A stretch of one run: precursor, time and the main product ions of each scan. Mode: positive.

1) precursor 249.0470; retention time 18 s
**++++ 50-100%** 189.0246,147.0140,143.0191,129.0034
**+++ 20-50%** 249.0455,161.0299
**++ 5-20%** 230.1393,207.0352,190.0262,177.0248,173.0299,159.0140,155.0191,148.0150,134.0329,119.0192,101.0088,84.0813
**+ 0-5%** 232.1195,231.0363,214.1072,196.0958,144.1021,112.8959,98.9756,84.0445,74.0604,72.0811

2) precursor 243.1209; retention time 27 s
**++++ 50-100%** 243.1198
**++ 5-20%** 225.1088,128.0713,127.0507,70.0655
**+ 0-5%** 133.1164,102.0799,101.0598,86.0603,84.0814,84.0448

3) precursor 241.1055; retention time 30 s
**++++ 50-100%** 241.1044
**+ 0-5%** 222.1134,190.8016,165.9999,128.0711,109.9365,94.0655,79.0544,70.0657

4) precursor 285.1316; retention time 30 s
**++++ 50-100%** 285.1304
**++ 5-20%** 210.9712,184.0626,70.1020

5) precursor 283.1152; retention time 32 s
**++++ 50-100%** 283.1161
**++ 5-20%** 265.1119,221.0640,186.2058,136.0617,110.9768

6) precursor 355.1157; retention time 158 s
**++++ 50-100%** 355.2101,355.1165
**+++ 20-50%** 354.1959
**++ 5-20%** 355.1720,355.0784,354.1588

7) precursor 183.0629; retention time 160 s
**++++ 50-100%** 183.0643,161.0125,156.1386,131.9743,123.0804,113.9637
**+++ 20-50%** 179.0235,165.0914,137.0966,136.0761,123.0441,95.0858,95.0492,56.9652

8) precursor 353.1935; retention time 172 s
**++++ 50-100%** 353.1941
**++ 5-20%** 320.9626,252.1831,150.1709,84.0812

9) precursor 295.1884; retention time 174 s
**++++ 50-100%** 295.1882
**++ 5-20%** 252.1967,237.1093
**+ 0-5%** 277.0847,253.0215,179.0065,81.0461,50.9234,50.9125

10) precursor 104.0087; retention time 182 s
**++++ 50-100%** 97.0078
**++ 5-20%** 99.0035,78.9974,60.9870
**+ 0-5%** 84.9599,79.0545,62.9296,58.0657

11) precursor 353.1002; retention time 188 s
**++++ 50-100%** 353.1008
**++ 5-20%** 309.1544
**+ 0-5%** 132.8964,60.0103

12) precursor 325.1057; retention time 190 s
**++++ 50-100%** 325.1037
**++ 5-20%** 307.1512,283.0602,238.8851,193.0840,107.0856,99.1068,95.0858,76.8772

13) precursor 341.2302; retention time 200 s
**++++ 50-100%** 341.2302
**++ 5-20%** 293.3124,203.2406,171.0068,165.0738,154.9946,147.1180,123.0422
**+ 0-5%** 69.0709

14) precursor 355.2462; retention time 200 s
**++++ 50-100%** 355.2464
**++ 5-20%** 337.2376,111.9063,85.9944

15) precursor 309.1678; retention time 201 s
**++++ 50-100%** 309.1675
**++ 5-20%** 291.1957,205.8766,117.9114,93.0701,91.0537,71.0490

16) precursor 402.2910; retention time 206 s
**++++ 50-100%** 402.2912
**++ 5-20%** 369.7192,356.8736,262.1192,179.0154,123.0414

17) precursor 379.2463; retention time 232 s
**++++ 50-100%** 379.2483
**++ 5-20%** 377.4425,326.8866,322.1470,319.3506,98.0528

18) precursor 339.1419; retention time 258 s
**++++ 50-100%** 339.1421,281.1175,209.0787,70.0656
**+++ 20-50%** 261.7104,69.0702,53.0205

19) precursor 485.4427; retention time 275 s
**++++ 50-100%** 485.4428
**++ 5-20%** 467.4313,362.3417,213.1823,114.1027,100.0099,72.0810

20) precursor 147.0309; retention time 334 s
**++++ 50-100%** 124.0150
**++ 5-20%** 142.0257,123.9645
**+ 0-5%** 147.0311,122.0194,97.0077,64.9276

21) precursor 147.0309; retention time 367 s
**++++ 50-100%** 124.0150
**+++ 20-50%** 123.9645
**++ 5-20%** 142.0256,122.0194
**+ 0-5%** 147.0310,119.0857,97.0075,64.9276

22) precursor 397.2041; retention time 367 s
**++++ 50-100%** 397.1996
**++ 5-20%** 209.0789,123.0419
**+ 0-5%** 331.8369,298.1276,229.7526,189.8905,173.2102,168.8118,116.9055,74.9976

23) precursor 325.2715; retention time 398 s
**++++ 50-100%** 325.2717
**++ 5-20%** 251.1261,237.1092,209.0781,195.0995,189.2355,181.0836,123.0414,79.1019,57.0237

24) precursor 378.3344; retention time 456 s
**++++ 50-100%** 378.3352
**++ 5-20%** 282.7369,183.6754,100.0866,96.7795,89.8084,66.4891,55.1822,50.4582

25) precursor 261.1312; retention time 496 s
**++++ 50-100%** 261.1315
**++ 5-20%** 233.1535,207.8456,83.9030
**+ 0-5%** 55.9418

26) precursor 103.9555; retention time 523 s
**++++ 50-100%** 62.9296
**++ 5-20%** 58.0657
**+ 0-5%** 94.0397,65.0773,54.9281

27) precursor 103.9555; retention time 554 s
**++++ 50-100%** 62.9296
**+ 0-5%** 102.0813

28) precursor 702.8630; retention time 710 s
**++++ 50-100%** 226.9518,90.9768
**+++ 20-50%** 158.9643
**++ 5-20%** 362.9264
**+ 0-5%** 294.9391,91.8644

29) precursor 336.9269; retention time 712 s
**++++ 50-100%** 64.9779
**++ 5-20%** 213.1145,200.9524,149.0713
**+ 0-5%** 308.9026,279.1206,90.9767

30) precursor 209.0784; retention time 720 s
**++++ 50-100%** 117.9596,84.9599
**+++ 20-50%** 204.9578,135.9702
**++ 5-20%** 209.0780,186.9474,185.9969,167.9864,149.0598,143.9965,118.9676,102.9705
**+ 0-5%** 198.9288,193.2220,186.9642,158.9856,134.9724,125.9866,116.9620,88.9527,69.8844

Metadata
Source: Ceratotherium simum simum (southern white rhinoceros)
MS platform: Q Exactive
Preparation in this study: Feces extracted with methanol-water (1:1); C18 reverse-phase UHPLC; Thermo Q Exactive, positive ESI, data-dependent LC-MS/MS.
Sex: male
Method: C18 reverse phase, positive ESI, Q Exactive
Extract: methanol-water (1:1)
Health: healthy
Material: feces
Data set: SD Zoo - Rhino fecal samples 2019
Repository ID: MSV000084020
